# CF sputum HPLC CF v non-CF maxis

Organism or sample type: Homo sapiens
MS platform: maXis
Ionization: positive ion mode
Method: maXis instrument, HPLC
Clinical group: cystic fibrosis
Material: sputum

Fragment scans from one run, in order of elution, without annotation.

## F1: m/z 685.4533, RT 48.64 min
Main peaks [over 15%]: m/z 153.007; 158.967; 184.070; 203.064; 209.083; 226.949; 415.275; 617.674; 647.206; 681.547

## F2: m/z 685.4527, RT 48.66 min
Main peaks [over 15%]: m/z 198.951; 226.951; 226.977; 247.248; 259.914; 265.958; 266.952; 339.284; 378.904; 619.416

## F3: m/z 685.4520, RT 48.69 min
Main peaks [over 15%]: m/z 158.966; 164.006; 216.925; 226.949; 264.175; 265.965; 294.939; 351.295; 511.354; 683.476

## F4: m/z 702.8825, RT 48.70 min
Other peaks [up to 15%]: m/z 146.976; 158.964; 227.957; 228.952; 294.941; 430.913; 431.912
Main peaks [over 15%]: m/z 184.073; 226.952; 362.928

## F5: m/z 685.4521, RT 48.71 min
Main peaks [over 15%]: m/z 158.967; 226.949; 265.959; 294.941; 310.913; 325.272; 363.931; 394.297; 415.277; 616.131

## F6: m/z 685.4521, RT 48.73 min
Main peaks [over 15%]: m/z 206.024; 217.107; 226.954; 243.946; 417.161; 431.325; 615.132; 636.242; 681.745; 683.449

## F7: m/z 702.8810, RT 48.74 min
Other peaks [up to 15%]: m/z 124.998; 227.953; 294.941; 337.100; 363.937; 430.914
Main peaks [over 15%]: m/z 158.965; 184.073; 226.952; 362.927

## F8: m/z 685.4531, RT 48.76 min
Main peaks [over 15%]: m/z 158.967; 217.098; 288.206; 321.251; 362.919; 615.127; 616.568; 617.363; 617.442; 619.527

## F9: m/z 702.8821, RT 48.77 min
Other peaks [up to 15%]: m/z 158.965; 185.079; 227.955; 294.939; 363.933; 430.912; 498.893
Main peaks [over 15%]: m/z 184.074; 226.952; 362.925

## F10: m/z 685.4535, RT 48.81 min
Main peaks [over 15%]: m/z 158.963; 226.949; 248.942; 265.968; 308.017; 339.275; 344.871; 362.914; 391.322; 465.215

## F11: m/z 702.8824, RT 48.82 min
Other peaks [up to 15%]: m/z 158.965; 184.890; 185.076; 227.953; 294.939; 430.917; 564.332
Main peaks [over 15%]: m/z 184.074; 226.951; 362.927

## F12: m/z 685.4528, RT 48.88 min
Main peaks [over 15%]: m/z 164.009; 195.003; 226.957; 242.922; 316.187; 339.293; 391.189; 398.239; 615.152; 671.475

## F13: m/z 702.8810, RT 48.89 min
Other peaks [up to 15%]: m/z 158.965; 216.925; 227.955; 430.919; 564.337; 566.873
Main peaks [over 15%]: m/z 184.073; 226.952; 294.940; 362.926

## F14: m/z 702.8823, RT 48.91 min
Other peaks [up to 15%]: m/z 158.964; 185.075; 218.762; 227.957; 294.939; 430.915; 564.336
Main peaks [over 15%]: m/z 184.074; 226.952; 362.928

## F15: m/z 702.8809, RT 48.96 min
Other peaks [up to 15%]: m/z 125.001; 158.964; 227.954; 294.939; 337.100; 363.924; 430.910
Main peaks [over 15%]: m/z 184.075; 226.952; 362.928

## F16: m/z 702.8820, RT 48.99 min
Other peaks [up to 15%]: m/z 158.962; 172.991; 185.074; 227.953; 294.937; 363.923; 430.918
Main peaks [over 15%]: m/z 184.074; 226.953; 362.929

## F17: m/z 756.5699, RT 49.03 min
Other peaks [up to 15%]: m/z 465.221
Main peaks [over 15%]: m/z 146.982; 184.074; 226.950; 361.272; 362.278; 573.485; 685.427; 697.478; 698.477

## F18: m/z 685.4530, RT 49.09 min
Main peaks [over 15%]: m/z 158.962; 226.951; 329.241; 362.932; 465.220; 619.521; 620.535

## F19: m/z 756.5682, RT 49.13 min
Main peaks [over 15%]: m/z 146.982; 184.074; 226.953; 361.273; 362.279; 362.927; 389.307; 551.516; 685.433; 697.482

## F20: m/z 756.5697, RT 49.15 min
Main peaks [over 15%]: m/z 146.983; 184.073; 226.952; 361.272; 362.277; 551.506; 573.491; 685.428; 697.478; 698.482

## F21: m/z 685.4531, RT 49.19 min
Main peaks [over 15%]: m/z 90.978; 226.951; 362.931

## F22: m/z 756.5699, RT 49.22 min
Main peaks [over 15%]: m/z 146.982; 184.073; 226.952; 307.300; 361.275; 362.276; 573.478; 685.434; 686.434; 697.478

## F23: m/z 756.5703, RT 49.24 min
Main peaks [over 15%]: m/z 146.982; 184.074; 226.955; 361.273; 362.278; 551.502; 573.484; 685.438; 697.484; 698.477

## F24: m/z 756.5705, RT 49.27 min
Main peaks [over 15%]: m/z 146.982; 184.073; 226.952; 361.275; 362.275; 362.931; 551.517; 685.443; 686.436; 697.473

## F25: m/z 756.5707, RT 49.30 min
Main peaks [over 15%]: m/z 146.983; 184.072; 226.951; 361.275; 362.278; 551.492; 573.480; 685.430; 686.437; 697.485

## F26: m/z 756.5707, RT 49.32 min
Main peaks [over 15%]: m/z 146.982; 184.074; 361.274; 362.279; 393.292; 573.484; 574.483; 685.439; 686.442; 697.487

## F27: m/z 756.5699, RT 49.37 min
Main peaks [over 15%]: m/z 146.981; 184.072; 226.951; 361.274; 362.279; 573.487; 685.443; 686.440; 697.481; 698.487

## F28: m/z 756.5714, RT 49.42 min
Main peaks [over 15%]: m/z 146.982; 184.074; 361.275; 362.279; 392.297; 573.489; 685.437; 686.435; 697.478; 698.485

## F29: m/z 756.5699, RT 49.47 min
Main peaks [over 15%]: m/z 146.983; 184.074; 361.275; 362.281; 551.501; 573.481; 685.433; 686.444; 697.477; 698.488

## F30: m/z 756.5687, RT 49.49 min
Main peaks [over 15%]: m/z 146.982; 184.073; 361.272; 362.276; 551.505; 573.477; 574.493; 685.431; 697.475; 698.480

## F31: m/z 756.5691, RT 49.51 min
Main peaks [over 15%]: m/z 146.982; 184.074; 551.504; 573.486; 574.498; 685.436; 686.437; 687.432; 697.474; 698.490

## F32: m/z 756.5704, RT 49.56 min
Other peaks [up to 15%]: m/z 226.948; 362.281
Main peaks [over 15%]: m/z 146.982; 184.074; 361.273; 573.487; 685.438; 686.443; 697.479; 698.476

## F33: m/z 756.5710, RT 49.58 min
Other peaks [up to 15%]: m/z 551.509
Main peaks [over 15%]: m/z 146.983; 184.073; 226.949; 361.272; 389.307; 573.482; 685.438; 686.434; 697.476

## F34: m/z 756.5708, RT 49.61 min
Main peaks [over 15%]: m/z 146.983; 184.074; 361.273; 465.213; 573.485; 685.437; 686.442; 687.436; 697.478; 698.480

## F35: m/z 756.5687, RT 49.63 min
Main peaks [over 15%]: m/z 146.981; 184.074; 361.275; 362.279; 363.278; 573.482; 685.438; 686.438; 687.440; 697.485

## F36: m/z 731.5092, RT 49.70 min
Other peaks [up to 15%]: m/z 226.953; 607.384; 608.402; 666.581; 685.440; 689.445
Main peaks [over 15%]: m/z 184.073; 686.438; 687.443; 688.437

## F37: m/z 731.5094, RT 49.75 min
Other peaks [up to 15%]: m/z 355.253; 663.471; 665.570
Main peaks [over 15%]: m/z 184.074; 226.951; 608.394; 685.424; 686.442; 687.441; 688.448

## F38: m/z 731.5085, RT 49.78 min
Other peaks [up to 15%]: m/z 90.977; 158.968; 362.927; 685.437; 688.446; 689.462
Main peaks [over 15%]: m/z 184.074; 226.950; 686.445; 687.437

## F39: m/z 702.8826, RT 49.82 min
Other peaks [up to 15%]: m/z 158.965; 227.955; 228.952; 294.937; 296.942; 499.178
Main peaks [over 15%]: m/z 184.074; 226.951; 362.926; 430.914

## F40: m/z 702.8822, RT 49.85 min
Other peaks [up to 15%]: m/z 184.073; 227.955; 228.955; 294.942; 295.943; 363.929; 430.918
Main peaks [over 15%]: m/z 158.963; 226.952; 362.926

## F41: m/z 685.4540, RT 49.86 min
Main peaks [over 15%]: m/z 158.964; 226.950

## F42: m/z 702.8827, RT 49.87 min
Other peaks [up to 15%]: m/z 90.978; 158.965; 184.074; 186.076; 294.938; 430.913; 431.926
Main peaks [over 15%]: m/z 226.951; 362.927

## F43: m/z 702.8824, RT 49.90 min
Other peaks [up to 15%]: m/z 158.964; 184.073; 218.917; 227.952; 294.939; 430.913; 498.904; 566.886
Main peaks [over 15%]: m/z 226.951; 362.926

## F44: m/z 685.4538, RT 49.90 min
Main peaks [over 15%]: m/z 158.964; 226.953; 294.935; 430.925

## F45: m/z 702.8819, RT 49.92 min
Other peaks [up to 15%]: m/z 184.074; 227.958; 294.938; 295.943; 363.925; 365.196
Main peaks [over 15%]: m/z 158.963; 226.952; 362.925; 430.912

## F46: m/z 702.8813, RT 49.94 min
Other peaks [up to 15%]: m/z 158.964; 184.075; 216.923; 227.953; 228.957; 294.940; 363.934; 430.915
Main peaks [over 15%]: m/z 226.951; 362.927

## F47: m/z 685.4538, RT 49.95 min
Main peaks [over 15%]: m/z 158.966; 226.955; 362.927; 676.658

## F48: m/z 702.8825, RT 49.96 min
Other peaks [up to 15%]: m/z 158.964; 184.074; 227.957; 294.941; 363.933; 430.916; 431.921; 498.905
Main peaks [over 15%]: m/z 226.952; 362.926

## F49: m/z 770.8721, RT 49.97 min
Other peaks [up to 15%]: m/z 108.080; 768.576
Main peaks [over 15%]: m/z 158.964; 226.952; 294.938; 362.927; 430.915; 431.912; 498.902; 566.888

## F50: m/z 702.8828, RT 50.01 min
Other peaks [up to 15%]: m/z 184.074; 216.920; 227.954; 294.939; 363.933; 430.915; 431.911
Main peaks [over 15%]: m/z 158.964; 226.951; 362.926

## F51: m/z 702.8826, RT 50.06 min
Other peaks [up to 15%]: m/z 158.963; 184.073; 227.956; 294.938; 430.914; 498.908; 566.887
Main peaks [over 15%]: m/z 226.951; 362.927

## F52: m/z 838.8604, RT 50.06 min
Other peaks [up to 15%]: m/z 173.079; 363.927; 566.884
Main peaks [over 15%]: m/z 158.965; 226.952; 294.936; 362.927; 430.912; 431.915; 498.900

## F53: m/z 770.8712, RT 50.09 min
Other peaks [up to 15%]: m/z 158.966; 164.008; 294.939; 363.928; 498.902; 566.893; 567.883
Main peaks [over 15%]: m/z 226.952; 362.928; 430.913

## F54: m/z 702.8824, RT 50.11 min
Other peaks [up to 15%]: m/z 158.964; 184.074; 227.956; 294.939; 430.915
Main peaks [over 15%]: m/z 226.952; 362.927

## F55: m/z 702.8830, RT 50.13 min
Other peaks [up to 15%]: m/z 184.073; 227.954; 294.939; 430.914; 432.918; 498.905
Main peaks [over 15%]: m/z 158.964; 226.952; 362.926

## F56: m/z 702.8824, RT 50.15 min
Other peaks [up to 15%]: m/z 184.073; 227.956; 228.956; 294.938; 363.929; 430.914; 498.899
Main peaks [over 15%]: m/z 158.964; 226.952; 362.926

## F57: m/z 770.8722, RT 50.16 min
Other peaks [up to 15%]: m/z 158.964; 164.007; 216.920; 227.954; 294.939; 498.901; 566.888
Main peaks [over 15%]: m/z 226.951; 362.926; 430.915

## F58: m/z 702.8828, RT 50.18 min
Other peaks [up to 15%]: m/z 158.964; 184.072; 227.954; 228.953; 294.937; 430.915; 431.920
Main peaks [over 15%]: m/z 226.951; 362.925

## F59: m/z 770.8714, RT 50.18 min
Other peaks [up to 15%]: m/z 108.081; 164.008; 294.938; 363.927; 498.901; 566.886
Main peaks [over 15%]: m/z 158.964; 226.951; 362.926; 430.915

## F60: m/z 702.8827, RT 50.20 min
Other peaks [up to 15%]: m/z 158.964; 227.954; 294.938; 363.930; 430.915; 498.899
Main peaks [over 15%]: m/z 226.951; 362.926

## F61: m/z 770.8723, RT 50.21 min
Other peaks [up to 15%]: m/z 158.965; 164.008; 227.953; 294.937; 363.930; 431.917; 566.886
Main peaks [over 15%]: m/z 226.952; 362.925; 430.914

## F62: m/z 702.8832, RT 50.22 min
Other peaks [up to 15%]: m/z 158.964; 184.072; 227.953; 294.939; 430.912; 498.900
Main peaks [over 15%]: m/z 226.952; 362.925

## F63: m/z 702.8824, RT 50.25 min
Other peaks [up to 15%]: m/z 158.963; 184.073; 227.955; 228.954; 294.940; 363.929; 430.912
Main peaks [over 15%]: m/z 226.951; 362.926

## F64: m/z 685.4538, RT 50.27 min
Main peaks [over 15%]: m/z 158.964; 226.954; 258.894; 259.911; 329.236; 362.926; 366.907; 378.901; 430.282; 674.053

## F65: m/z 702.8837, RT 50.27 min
Other peaks [up to 15%]: m/z 158.964; 227.955; 228.958; 294.941; 363.931; 430.915; 431.923
Main peaks [over 15%]: m/z 226.952; 362.927

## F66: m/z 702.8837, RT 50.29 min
Other peaks [up to 15%]: m/z 158.965; 227.957; 228.956; 294.940; 430.915
Main peaks [over 15%]: m/z 226.952; 362.928

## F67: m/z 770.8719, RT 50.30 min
Other peaks [up to 15%]: m/z 158.965; 164.008; 227.955; 294.940; 363.933; 431.915; 498.903
Main peaks [over 15%]: m/z 226.952; 362.927; 430.914

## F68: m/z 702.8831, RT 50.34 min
Other peaks [up to 15%]: m/z 158.963; 227.954; 294.938; 363.932; 430.912
Main peaks [over 15%]: m/z 226.951; 362.926

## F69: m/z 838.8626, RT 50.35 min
Other peaks [up to 15%]: m/z 158.962; 363.928; 566.890; 634.874; 702.859
Main peaks [over 15%]: m/z 226.952; 294.939; 362.924; 430.913; 498.899

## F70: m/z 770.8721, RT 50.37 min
Other peaks [up to 15%]: m/z 158.963; 164.008; 227.953; 242.924; 498.902; 731.489
Main peaks [over 15%]: m/z 226.952; 294.939; 362.926; 430.914

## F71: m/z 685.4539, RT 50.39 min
Main peaks [over 15%]: m/z 106.951; 158.966; 226.950; 227.960; 242.928; 271.908; 362.928; 413.247; 430.924; 498.898

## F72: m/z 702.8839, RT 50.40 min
Other peaks [up to 15%]: m/z 158.964; 184.073; 227.956; 228.952; 294.941; 363.928; 430.913; 498.902
Main peaks [over 15%]: m/z 226.951; 362.925

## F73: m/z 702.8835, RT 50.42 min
Other peaks [up to 15%]: m/z 158.964; 184.073; 227.955; 228.956; 242.929; 294.938; 430.912
Main peaks [over 15%]: m/z 226.952; 362.927

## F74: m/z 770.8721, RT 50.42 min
Other peaks [up to 15%]: m/z 158.964; 184.072; 227.953; 294.939; 498.895; 731.503
Main peaks [over 15%]: m/z 164.008; 226.952; 362.927; 430.914

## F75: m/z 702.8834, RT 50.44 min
Other peaks [up to 15%]: m/z 184.073; 226.845; 227.956; 294.939; 430.915; 564.340; 566.896
Main peaks [over 15%]: m/z 158.964; 226.951; 362.928

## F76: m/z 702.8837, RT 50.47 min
Other peaks [up to 15%]: m/z 158.964; 184.074; 227.957; 228.955; 242.926; 294.938; 430.915; 431.917
Main peaks [over 15%]: m/z 226.951; 362.927

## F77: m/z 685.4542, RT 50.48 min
Main peaks [over 15%]: m/z 185.120; 226.951; 242.921; 362.921; 378.890; 413.069; 417.132; 446.880; 670.360; 683.426

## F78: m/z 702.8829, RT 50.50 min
Other peaks [up to 15%]: m/z 158.964; 227.954; 294.940; 363.930; 364.930; 430.910; 634.872
Main peaks [over 15%]: m/z 184.073; 226.952; 362.926

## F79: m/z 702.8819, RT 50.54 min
Other peaks [up to 15%]: m/z 158.965; 185.075; 227.956; 355.074; 430.917; 431.921
Main peaks [over 15%]: m/z 184.074; 226.952; 294.937; 362.926

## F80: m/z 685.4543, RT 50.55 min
Main peaks [over 15%]: m/z 226.952; 242.933; 270.972; 292.050; 362.925; 430.918; 547.257; 552.333; 553.338; 633.436

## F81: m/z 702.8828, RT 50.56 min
Other peaks [up to 15%]: m/z 158.964; 227.958; 294.940; 355.073; 364.930; 430.914; 564.337
Main peaks [over 15%]: m/z 184.073; 226.952; 362.926

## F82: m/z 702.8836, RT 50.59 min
Other peaks [up to 15%]: m/z 185.078; 227.956; 297.086; 355.070; 430.912
Main peaks [over 15%]: m/z 158.964; 184.074; 226.952; 294.936; 362.927

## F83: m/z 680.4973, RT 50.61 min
Main peaks [over 15%]: m/z 226.954; 264.265; 495.268; 551.331; 552.332; 553.325; 607.390; 608.393; 663.451; 664.457

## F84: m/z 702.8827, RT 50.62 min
Other peaks [up to 15%]: m/z 158.964; 185.078; 223.064; 294.939; 299.063; 355.071
Main peaks [over 15%]: m/z 184.073; 226.951; 362.926; 430.911

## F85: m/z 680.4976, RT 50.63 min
Other peaks [up to 15%]: m/z 609.402
Main peaks [over 15%]: m/z 226.949; 264.268; 495.264; 551.327; 552.331; 607.391; 608.397; 663.453; 664.454

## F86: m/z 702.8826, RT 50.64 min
Other peaks [up to 15%]: m/z 158.963; 223.063; 227.955; 294.939; 355.074; 356.071; 430.916
Main peaks [over 15%]: m/z 184.073; 226.952; 362.926

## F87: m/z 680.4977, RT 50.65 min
Other peaks [up to 15%]: m/z 226.950; 553.331
Main peaks [over 15%]: m/z 495.264; 496.266; 551.329; 552.335; 607.392; 608.392; 663.453; 664.457

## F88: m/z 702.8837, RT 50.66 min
Other peaks [up to 15%]: m/z 185.078; 223.066; 294.941; 355.074; 356.067
Main peaks [over 15%]: m/z 158.963; 184.073; 226.952; 362.925; 430.912

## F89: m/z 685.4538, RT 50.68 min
Main peaks [over 15%]: m/z 147.963; 158.963; 226.952; 362.924; 497.276; 552.332; 553.338; 608.392; 609.401; 665.450

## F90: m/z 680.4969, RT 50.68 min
Other peaks [up to 15%]: m/z 264.266; 609.396
Main peaks [over 15%]: m/z 226.952; 495.266; 551.326; 552.331; 607.392; 608.396; 663.450; 664.454

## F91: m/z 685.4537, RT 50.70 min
Main peaks [over 15%]: m/z 158.965; 226.950; 286.999; 426.746; 552.334; 553.349; 608.393; 609.395; 664.473; 665.456

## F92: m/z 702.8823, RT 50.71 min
Other peaks [up to 15%]: m/z 158.964; 185.075; 227.950; 294.934; 355.065; 430.915; 565.346
Main peaks [over 15%]: m/z 184.073; 226.953; 362.927

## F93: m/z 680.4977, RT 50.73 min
Main peaks [over 15%]: m/z 226.952; 264.271; 495.263; 496.265; 551.328; 552.330; 607.390; 608.393; 663.457; 664.456

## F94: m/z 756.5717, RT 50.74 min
Other peaks [up to 15%]: m/z 226.952; 389.303; 392.293; 697.482; 698.477
Main peaks [over 15%]: m/z 146.983; 184.074; 361.274; 362.276; 573.481

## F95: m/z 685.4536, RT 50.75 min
Main peaks [over 15%]: m/z 150.094; 158.968; 184.078; 226.948; 380.909; 396.250; 424.772; 608.391; 608.537; 609.394

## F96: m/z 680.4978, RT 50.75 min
Main peaks [over 15%]: m/z 226.951; 264.267; 495.262; 551.330; 552.335; 553.346; 607.393; 608.393; 663.453; 664.458

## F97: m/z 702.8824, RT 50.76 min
Other peaks [up to 15%]: m/z 158.964; 185.076; 294.939; 355.068; 356.075; 429.097; 430.918
Main peaks [over 15%]: m/z 184.074; 226.952; 362.927

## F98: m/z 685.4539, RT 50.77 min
Main peaks [over 15%]: m/z 132.071; 134.094; 158.966; 226.950; 243.927; 290.994; 418.754; 496.267; 609.413; 683.494

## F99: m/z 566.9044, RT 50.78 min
Other peaks [up to 15%]: m/z 227.955; 228.951; 362.922; 481.226; 503.276; 525.334; 565.301
Main peaks [over 15%]: m/z 158.964; 176.992; 226.951

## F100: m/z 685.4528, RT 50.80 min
Main peaks [over 15%]: m/z 184.070; 226.955; 255.987; 310.909; 345.913; 359.025; 546.253; 553.352; 609.404; 665.455
